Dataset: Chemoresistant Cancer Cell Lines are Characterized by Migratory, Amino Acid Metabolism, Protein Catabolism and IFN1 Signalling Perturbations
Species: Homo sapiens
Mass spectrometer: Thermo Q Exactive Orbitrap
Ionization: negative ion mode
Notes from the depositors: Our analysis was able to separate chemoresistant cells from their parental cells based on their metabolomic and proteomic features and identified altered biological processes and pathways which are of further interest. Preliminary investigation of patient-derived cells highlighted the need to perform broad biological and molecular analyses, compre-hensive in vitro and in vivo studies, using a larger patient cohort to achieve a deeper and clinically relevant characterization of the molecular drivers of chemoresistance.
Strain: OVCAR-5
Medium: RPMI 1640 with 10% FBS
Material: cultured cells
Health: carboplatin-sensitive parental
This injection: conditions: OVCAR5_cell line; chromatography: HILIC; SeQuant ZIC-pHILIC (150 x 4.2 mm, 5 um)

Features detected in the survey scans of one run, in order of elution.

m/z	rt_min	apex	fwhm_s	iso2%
600.9888	14.26	2.6e5	9	-
254.0254	14.27	2.4e6	13	-
268.9239	14.27	2.3e6	28	-
341.9781	14.27	1.9e6	11	-
469.9258	14.27	8.9e5	8	-
425.9607	14.27	8.6e5	8	-
509.9446	14.27	4.9e5	9	-
296.9069	14.27	2.7e5	27	-
356.9034	14.29	1.9e6	26	-
348.3870	14.29	2.3e5	14	-
440.8594	14.30	2.3e6	27	-
484.8493	14.30	1.5e6	26	-
440.8862	14.30	1.5e6	24	-
283.1016	14.30	5.4e5	8	-
230.9357	14.30	5.2e5	25	-
659.8775	14.30	4.0e5	11	-
315.9998	14.30	3.8e5	13	-
186.9720	14.30	3.0e5	34	-
871.8029	14.30	2.4e5	7	-
568.8316	14.30	2.3e5	27	-
612.7951	14.32	1.8e6	31	-
553.9112	14.32	1.1e6	16	-
310.1131	14.32	7.5e5	9	-
403.9649	14.32	6.1e5	12	-
590.8130	14.32	3.9e5	22	-
389.0650	14.32	3.7e5	3	-
336.8973	14.32	3.7e5	23	-
389.8761	14.32	3.3e5	8	-
250.9393	14.34	9.9e5	29	-
305.0822	14.34	3.7e5	7	-
411.0490	14.34	3.4e5	5	-
575.8961	14.34	2.8e5	15	-
256.9263	14.34	2.5e5	15	-
334.9184	14.34	2.3e5	12	-
188.0560	14.35	1.9e6	13	-
378.8852	14.35	1.7e6	25	-
367.1046	14.35	8.2e5	13	-
229.9349	14.35	7.7e5	29	-
96.9879	14.35	6.3e5	25	-
462.8676	14.35	6.3e5	19	-
113.0242	14.35	6.2e5	17	-
119.0348	14.35	6.2e5	15	-
509.9533	14.35	6.0e5	7	-
101.0241	14.35	5.8e5	14	-
231.0617	14.35	4.7e5	11	-
335.8988	14.35	4.4e5	25	-
714.4766	14.35	3.7e5	13	-
615.9118	14.35	2.4e5	12	-
145.9833	14.37	1.7e6	39	-
489.3022	14.37	1.6e6	13	-
381.9837	14.37	1.3e6	10	-
469.9353	14.37	1.0e6	8	-
546.8218	14.37	9.9e5	25	-
246.9419	14.37	4.8e5	28	-
305.0958	14.37	3.7e5	7	-
368.9899	14.37	3.2e5	13	-
506.8308	14.38	2.2e6	29	-
236.0260	14.38	2.2e6	10	-
447.9539	14.38	1.7e6	6	-
363.9732	14.38	1.7e6	9	-
531.9338	14.38	8.7e5	12	-
283.1149	14.38	6.6e5	9	-
298.1139	14.38	6.5e5	10	-
143.0347	14.38	5.3e5	17	-
170.0541	14.38	5.2e5	11	-
145.9784	14.38	4.4e5	46	-
389.0778	14.38	4.3e5	5	-
715.4723	14.38	3.6e5	15	-
190.9547	14.38	3.3e5	24	-
403.9898	14.38	3.2e5	9	-
273.9248	14.38	2.9e5	24	-
102.9896	14.38	2.8e5	38	-
487.9713	14.38	2.7e5	10	-
212.0649	14.38	2.3e5	9	-
372.0213	14.40	1.5e6	13	-
341.9919	14.40	1.3e6	7	-
320.0090	14.40	1.0e6	10	-
425.9726	14.40	8.0e5	8	-
158.0433	14.40	7.3e5	13	-
247.0391	14.40	7.1e5	11	-
153.0165	14.40	6.1e5	9	-
327.0775	14.40	4.6e5	7	-
434.0221	14.40	4.2e5	14	-
481.1082	14.40	3.6e5	7	-
333.4628	14.40	3.5e5	7	-
366.1083	14.40	3.0e5	10	-
539.9857	14.40	2.9e5	8	-
652.7874	14.40	2.9e5	22	-
367.9901	14.41	1.4e6	15	-
141.0166	14.41	1.3e6	14	-
201.0378	14.41	8.5e5	14	-
134.8565	14.41	6.5e5	14	-
188.0095	14.41	5.7e5	11	-
505.9112	14.41	5.1e5	6	-
245.0274	14.41	3.9e5	14	-
391.9694	14.41	3.7e5	14	-
561.9678	14.41	3.1e5	14	-
305.0684	14.41	2.7e5	15	-
583.9507	14.41	2.7e5	10	-
224.0144	14.41	2.5e5	9	-
